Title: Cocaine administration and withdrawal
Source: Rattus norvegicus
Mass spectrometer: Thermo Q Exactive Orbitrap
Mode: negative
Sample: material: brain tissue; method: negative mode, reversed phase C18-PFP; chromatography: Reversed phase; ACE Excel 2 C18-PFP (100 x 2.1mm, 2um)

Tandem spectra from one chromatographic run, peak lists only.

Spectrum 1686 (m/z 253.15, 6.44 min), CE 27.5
165.11 (3)
178.86 (5)
208.08 (3)
209.03 (3)
231.06 (3)
234.25 (18)
234.95 (100)
235.94 (8)
242.94 (3)
243.84 (4)
253.07 (18)

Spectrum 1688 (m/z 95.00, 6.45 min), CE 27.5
94.84 (100)

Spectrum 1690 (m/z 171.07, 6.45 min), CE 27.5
112.73 (1)
125.04 (13)
125.93 (4)
126.93 (19)
127.85 (1)
129.92 (1)
130.94 (1)
139.03 (2)
141.09 (1)
142.28 (3)
152.36 (7)
153.10 (8)
154.02 (1)
171.10 (100)

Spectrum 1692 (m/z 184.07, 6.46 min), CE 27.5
57.04 (15)
69.03 (10)
85.24 (7)
89.00 (71)
101.02 (7)
110.98 (16)
136.93 (19)
139.04 (100)
140.02 (10)
141.11 (12)
150.98 (12)
155.21 (15)
164.93 (95)
165.97 (28)

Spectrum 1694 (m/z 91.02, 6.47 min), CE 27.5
58.97 (6)
70.89 (6)
88.97 (4)
91.01 (100)

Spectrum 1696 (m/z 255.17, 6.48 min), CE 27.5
224.93 (2)
235.90 (10)
236.84 (100)
238.00 (4)
246.19 (15)
248.21 (3)
255.14 (21)

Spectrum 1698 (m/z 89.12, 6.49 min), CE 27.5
87.92 (5)
88.97 (100)

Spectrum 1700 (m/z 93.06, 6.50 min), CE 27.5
92.89 (100)

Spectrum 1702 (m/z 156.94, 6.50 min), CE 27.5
95.08 (1)
111.15 (1)
113.05 (10)
127.19 (4)
128.12 (1)
137.12 (1)
138.01 (3)
139.01 (8)
148.00 (1)
157.07 (100)

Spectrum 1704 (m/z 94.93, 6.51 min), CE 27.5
94.06 (6)
94.92 (100)

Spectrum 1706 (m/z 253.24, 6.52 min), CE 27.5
164.72 (2)
183.94 (3)
196.85 (4)
208.02 (3)
209.22 (5)
229.91 (5)
230.82 (7)
233.92 (13)
235.00 (100)
235.84 (11)
244.13 (10)
250.90 (2)
252.90 (13)

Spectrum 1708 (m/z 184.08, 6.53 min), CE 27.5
68.95 (17)
89.08 (84)
96.17 (7)
108.86 (11)
116.15 (7)
124.96 (24)
138.94 (100)
139.92 (17)
141.01 (32)
154.19 (8)
155.10 (15)
156.33 (10)
164.91 (57)
166.25 (21)

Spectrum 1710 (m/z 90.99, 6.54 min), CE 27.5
58.89 (5)
70.88 (9)
89.00 (5)
90.94 (100)

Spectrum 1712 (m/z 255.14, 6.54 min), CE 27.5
228.87 (3)
236.03 (11)
236.88 (100)
237.84 (8)
246.03 (10)
255.05 (15)

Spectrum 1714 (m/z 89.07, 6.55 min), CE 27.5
87.95 (9)
88.92 (100)

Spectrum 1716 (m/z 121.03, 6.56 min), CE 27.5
77.00 (4)
93.10 (1)
120.91 (100)

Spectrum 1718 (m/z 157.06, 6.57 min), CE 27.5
85.02 (1)
92.09 (1)
110.95 (2)
112.87 (7)
113.87 (1)
127.98 (1)
129.12 (1)
139.10 (4)
157.07 (100)

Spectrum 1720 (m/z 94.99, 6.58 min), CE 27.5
94.89 (100)

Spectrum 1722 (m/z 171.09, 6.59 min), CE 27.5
79.05 (3)
83.11 (2)
97.35 (3)
99.20 (3)
111.06 (2)
115.04 (2)
124.98 (7)
125.93 (2)
127.05 (22)
142.96 (2)
151.88 (4)
153.06 (12)
154.13 (5)
171.05 (100)

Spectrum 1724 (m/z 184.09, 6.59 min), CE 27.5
68.91 (11)
73.11 (4)
89.02 (81)
97.06 (14)
101.02 (39)
138.45 (31)
139.19 (100)
140.24 (24)
141.08 (41)
151.03 (13)
157.32 (7)
164.98 (47)
166.02 (18)
167.15 (12)

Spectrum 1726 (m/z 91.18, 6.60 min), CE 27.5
58.99 (6)
71.05 (8)
89.03 (5)
91.01 (100)

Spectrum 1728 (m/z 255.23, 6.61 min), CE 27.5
192.24 (4)
198.83 (4)
211.13 (9)
223.20 (4)
233.01 (9)
235.95 (17)
236.84 (100)
237.90 (9)
239.11 (3)
245.70 (13)
247.10 (5)
254.87 (37)

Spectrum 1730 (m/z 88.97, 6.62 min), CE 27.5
88.89 (100)

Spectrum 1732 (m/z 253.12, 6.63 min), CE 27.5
181.25 (3)
194.82 (3)
209.00 (7)
225.97 (3)
233.75 (15)
234.95 (100)
235.96 (17)
243.65 (7)
244.78 (2)
246.82 (2)
252.90 (15)

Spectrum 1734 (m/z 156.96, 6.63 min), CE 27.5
99.07 (1)
100.87 (2)
111.00 (2)
112.08 (1)
112.96 (6)
114.03 (1)
126.14 (1)
138.41 (1)
139.02 (6)
148.11 (1)
157.01 (100)

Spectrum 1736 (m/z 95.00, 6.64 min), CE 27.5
94.90 (100)

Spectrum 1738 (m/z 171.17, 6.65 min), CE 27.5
97.13 (3)
112.73 (4)
125.16 (9)
126.41 (5)
127.05 (25)
128.07 (6)
138.97 (2)
141.06 (3)
143.08 (5)
151.96 (10)
153.15 (22)
153.95 (9)
155.97 (2)
171.05 (100)

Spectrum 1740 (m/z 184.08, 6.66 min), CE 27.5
68.96 (22)
86.89 (9)
88.98 (42)
95.02 (6)
97.05 (15)
123.17 (7)
124.91 (5)
139.13 (100)
139.94 (49)
141.08 (44)
156.82 (8)
164.94 (66)
166.08 (13)
167.23 (9)

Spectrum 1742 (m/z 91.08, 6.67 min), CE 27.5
59.02 (8)
70.98 (11)
88.99 (5)
91.02 (100)

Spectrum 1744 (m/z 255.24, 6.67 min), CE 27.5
181.98 (3)
210.90 (7)
216.00 (4)
218.89 (3)
230.91 (5)
233.05 (10)
235.92 (15)
236.96 (100)
237.94 (5)
238.90 (5)
240.19 (3)
246.25 (16)
247.09 (7)
255.22 (38)

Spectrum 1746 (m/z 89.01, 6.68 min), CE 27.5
88.01 (3)
88.93 (100)

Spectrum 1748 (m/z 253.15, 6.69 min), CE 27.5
115.21 (3)
179.00 (4)
194.91 (6)
196.12 (4)
208.96 (8)
225.92 (9)
230.99 (6)
233.93 (38)
234.89 (100)
235.94 (14)
237.91 (7)
242.85 (2)
245.19 (7)
252.90 (15)

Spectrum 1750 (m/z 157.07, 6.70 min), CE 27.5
82.89 (1)
84.02 (1)
95.12 (1)
100.93 (2)
111.06 (1)
112.96 (7)
114.05 (1)
128.85 (1)
138.38 (2)
139.03 (6)
139.88 (1)
157.05 (100)

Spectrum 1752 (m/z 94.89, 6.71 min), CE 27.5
94.08 (8)
94.88 (100)

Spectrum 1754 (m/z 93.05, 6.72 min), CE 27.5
93.01 (100)

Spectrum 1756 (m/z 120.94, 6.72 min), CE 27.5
76.92 (3)
93.10 (1)
101.00 (1)
120.88 (100)

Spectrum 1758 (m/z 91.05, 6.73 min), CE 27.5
59.04 (7)
70.86 (8)
88.98 (5)
90.95 (100)

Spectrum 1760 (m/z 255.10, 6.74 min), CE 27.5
164.98 (3)
175.42 (6)
191.93 (3)
211.15 (17)
212.22 (3)
233.11 (10)
233.95 (4)
235.89 (10)
236.87 (100)
238.11 (13)
244.96 (11)
246.09 (23)
246.89 (9)
255.10 (38)

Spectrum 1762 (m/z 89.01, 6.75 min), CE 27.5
71.01 (1)
88.92 (100)

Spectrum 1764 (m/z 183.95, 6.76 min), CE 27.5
68.93 (7)
82.89 (6)
88.90 (82)
97.22 (7)
101.86 (4)
114.18 (8)
125.19 (8)
139.02 (100)
140.23 (6)
140.97 (9)
151.12 (9)
155.07 (15)
165.23 (52)
166.06 (20)

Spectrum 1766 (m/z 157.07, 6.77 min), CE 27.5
95.00 (1)
98.93 (1)
101.01 (3)
110.95 (1)
112.99 (7)
129.03 (1)
137.97 (1)
139.03 (6)
157.04 (100)

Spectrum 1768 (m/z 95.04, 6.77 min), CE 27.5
94.06 (8)
94.89 (100)

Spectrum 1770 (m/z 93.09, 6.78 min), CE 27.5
91.76 (1)
92.91 (100)

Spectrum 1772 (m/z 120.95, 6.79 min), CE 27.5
76.97 (6)
93.04 (1)
120.96 (100)

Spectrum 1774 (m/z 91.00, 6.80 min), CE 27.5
59.03 (6)
70.98 (4)
74.88 (1)
88.92 (4)
91.00 (100)

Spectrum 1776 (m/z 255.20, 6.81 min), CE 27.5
185.09 (2)
193.19 (2)
197.22 (3)
210.85 (10)
212.81 (4)
222.56 (3)
225.11 (6)
233.85 (2)
235.94 (5)
236.91 (100)
237.92 (7)
245.95 (13)
246.77 (6)
255.17 (31)

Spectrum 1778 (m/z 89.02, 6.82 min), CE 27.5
59.04 (1)
70.97 (1)
88.81 (100)

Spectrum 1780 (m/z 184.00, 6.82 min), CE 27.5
88.82 (35)
96.82 (14)
109.03 (8)
121.24 (6)
126.21 (6)
128.92 (7)
139.04 (70)
139.82 (16)
155.10 (8)
157.88 (9)
165.07 (100)
166.05 (9)
166.91 (17)
169.11 (5)

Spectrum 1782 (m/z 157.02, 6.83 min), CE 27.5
99.07 (1)
101.00 (1)
110.93 (2)
113.04 (5)
114.15 (1)
127.15 (1)
128.06 (1)
128.98 (2)
136.93 (1)
139.07 (7)
157.11 (100)

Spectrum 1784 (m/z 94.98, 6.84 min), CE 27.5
94.17 (13)
94.86 (100)

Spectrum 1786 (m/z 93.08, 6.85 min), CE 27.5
93.00 (100)

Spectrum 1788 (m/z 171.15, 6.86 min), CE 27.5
58.73 (2)
70.69 (1)
74.96 (2)
76.92 (1)
79.07 (1)
82.98 (1)
99.19 (1)
125.07 (5)
126.95 (26)
127.94 (7)
142.01 (3)
151.85 (5)
153.09 (20)
171.04 (100)

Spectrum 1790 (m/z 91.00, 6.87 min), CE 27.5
58.92 (6)
70.99 (8)
89.02 (4)
90.95 (100)

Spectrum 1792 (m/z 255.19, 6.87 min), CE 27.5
98.94 (3)
166.01 (3)
210.97 (10)
217.87 (9)
223.21 (8)
231.92 (5)
233.06 (10)
234.14 (8)
235.96 (17)
236.87 (100)
237.81 (21)
245.82 (28)
247.04 (11)
255.20 (27)

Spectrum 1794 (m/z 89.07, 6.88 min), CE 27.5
87.97 (7)
88.98 (100)

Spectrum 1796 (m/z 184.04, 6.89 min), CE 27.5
57.01 (5)
89.03 (46)
91.85 (6)
94.90 (6)
100.92 (4)
102.93 (5)
138.90 (100)
139.97 (40)
141.07 (15)
142.95 (5)
156.16 (4)
165.14 (50)
166.22 (11)
168.02 (3)

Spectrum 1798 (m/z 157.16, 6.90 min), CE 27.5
75.05 (1)
96.86 (1)
101.03 (1)
111.12 (2)
113.01 (5)
115.00 (1)
127.04 (1)
128.08 (1)
138.11 (1)
139.03 (7)
157.01 (100)

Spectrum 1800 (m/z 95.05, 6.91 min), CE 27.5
94.06 (10)
94.86 (100)

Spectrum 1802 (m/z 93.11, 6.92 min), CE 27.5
92.09 (4)
92.92 (100)

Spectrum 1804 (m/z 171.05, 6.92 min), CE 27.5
58.79 (1)
70.80 (1)
78.98 (4)
110.89 (4)
113.19 (1)
125.10 (4)
126.07 (3)
126.98 (21)
128.20 (7)
141.06 (1)
152.07 (9)
153.14 (25)
154.07 (1)
171.05 (100)

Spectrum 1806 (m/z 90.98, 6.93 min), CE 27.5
58.97 (8)
70.94 (6)
88.84 (3)
90.93 (100)

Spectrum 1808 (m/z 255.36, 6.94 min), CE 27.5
157.22 (2)
172.09 (2)
211.10 (11)
212.21 (5)
222.77 (5)
233.98 (4)
236.89 (100)
237.90 (27)
242.21 (8)
245.84 (14)
246.87 (15)
255.19 (19)

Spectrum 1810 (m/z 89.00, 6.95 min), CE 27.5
88.25 (7)
88.93 (100)

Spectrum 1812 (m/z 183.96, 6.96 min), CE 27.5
68.99 (17)
88.98 (27)
111.99 (23)
113.01 (19)
132.99 (7)
139.06 (100)
139.98 (27)
141.07 (16)
153.99 (11)
154.97 (30)
163.00 (9)
165.08 (84)
166.00 (45)
167.31 (13)

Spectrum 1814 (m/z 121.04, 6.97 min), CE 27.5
76.98 (3)
92.92 (1)
101.04 (1)
121.01 (100)

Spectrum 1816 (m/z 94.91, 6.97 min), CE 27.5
94.90 (100)

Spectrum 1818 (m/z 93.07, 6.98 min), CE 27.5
92.93 (100)

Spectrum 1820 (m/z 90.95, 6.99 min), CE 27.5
59.05 (6)
70.98 (9)
88.93 (5)
90.93 (100)

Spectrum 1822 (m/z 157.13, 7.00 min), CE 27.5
59.08 (1)
94.91 (1)
99.06 (1)
100.99 (1)
110.97 (1)
113.11 (6)
113.93 (1)
127.09 (1)
127.90 (1)
138.99 (6)
156.98 (100)

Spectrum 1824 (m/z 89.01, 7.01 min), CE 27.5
58.99 (1)
89.05 (100)

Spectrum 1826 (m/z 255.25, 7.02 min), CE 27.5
98.85 (7)
112.79 (6)
137.16 (7)
193.20 (14)
210.99 (33)
227.93 (6)
236.29 (29)
236.92 (100)
238.07 (11)
245.07 (22)
246.04 (64)
246.71 (9)
247.41 (7)
254.92 (56)

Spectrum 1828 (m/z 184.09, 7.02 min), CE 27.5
56.98 (6)
89.03 (30)
97.09 (6)
121.08 (8)
123.03 (16)
124.86 (18)
138.99 (100)
139.98 (13)
141.07 (12)
153.15 (10)
154.52 (10)
164.98 (30)
166.04 (10)
167.13 (9)

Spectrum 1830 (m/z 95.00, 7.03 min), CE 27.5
94.12 (10)
94.86 (100)

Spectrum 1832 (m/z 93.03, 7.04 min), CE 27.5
92.94 (100)

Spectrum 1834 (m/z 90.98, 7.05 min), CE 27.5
58.99 (5)
71.01 (7)
89.00 (3)
90.91 (100)

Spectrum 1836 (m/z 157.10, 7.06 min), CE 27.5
101.92 (1)
111.12 (1)
111.87 (2)
112.97 (11)
115.19 (1)
127.99 (1)
137.70 (1)
138.93 (3)
157.03 (100)

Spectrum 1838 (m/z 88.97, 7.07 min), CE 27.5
88.07 (9)
88.90 (100)

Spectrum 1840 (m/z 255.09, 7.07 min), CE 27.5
140.81 (4)
182.27 (4)
184.16 (3)
199.03 (6)
210.13 (3)
210.95 (5)
232.38 (3)
235.91 (25)
236.97 (100)
238.09 (7)
239.97 (9)
245.18 (21)
246.37 (46)
255.06 (52)

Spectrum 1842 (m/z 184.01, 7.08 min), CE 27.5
86.82 (4)
89.01 (48)
102.34 (5)
110.91 (6)
124.25 (6)
139.10 (86)
140.12 (19)
141.15 (7)
148.23 (5)
154.06 (4)
155.00 (9)
165.05 (100)
165.95 (5)
184.11 (3)

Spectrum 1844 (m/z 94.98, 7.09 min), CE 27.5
94.84 (100)

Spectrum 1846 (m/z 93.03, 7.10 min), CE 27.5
92.98 (100)

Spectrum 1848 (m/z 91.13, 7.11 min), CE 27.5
58.95 (7)
70.82 (9)
89.03 (6)
90.93 (100)

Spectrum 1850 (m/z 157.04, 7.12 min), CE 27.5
82.99 (1)
84.97 (1)
98.95 (1)
100.88 (2)
111.90 (2)
113.02 (6)
113.88 (1)
128.12 (1)
129.05 (1)
137.85 (1)
138.99 (5)
157.01 (100)

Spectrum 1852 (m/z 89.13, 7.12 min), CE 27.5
70.84 (1)
88.93 (100)

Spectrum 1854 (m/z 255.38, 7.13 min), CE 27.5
112.86 (6)
210.89 (13)
211.94 (5)
222.12 (3)
222.92 (3)
226.55 (6)
232.48 (3)
236.83 (100)
238.06 (2)
240.23 (3)
245.53 (31)
246.70 (5)
255.21 (38)

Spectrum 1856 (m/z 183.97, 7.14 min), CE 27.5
56.87 (21)
58.88 (15)
68.94 (17)
89.04 (78)
92.15 (15)
101.07 (18)
134.81 (18)
139.15 (93)
142.04 (23)
154.30 (17)
155.00 (36)
165.12 (100)
166.06 (52)
183.99 (25)

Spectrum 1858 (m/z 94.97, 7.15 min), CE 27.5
94.04 (12)
94.95 (100)

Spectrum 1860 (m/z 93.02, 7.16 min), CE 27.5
92.92 (100)

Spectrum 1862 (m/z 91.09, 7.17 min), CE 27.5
58.97 (5)
70.95 (9)
88.89 (4)
90.88 (100)

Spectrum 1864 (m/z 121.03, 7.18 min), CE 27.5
76.97 (4)
77.90 (1)
120.99 (100)

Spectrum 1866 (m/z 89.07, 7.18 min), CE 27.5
88.22 (16)
88.90 (100)
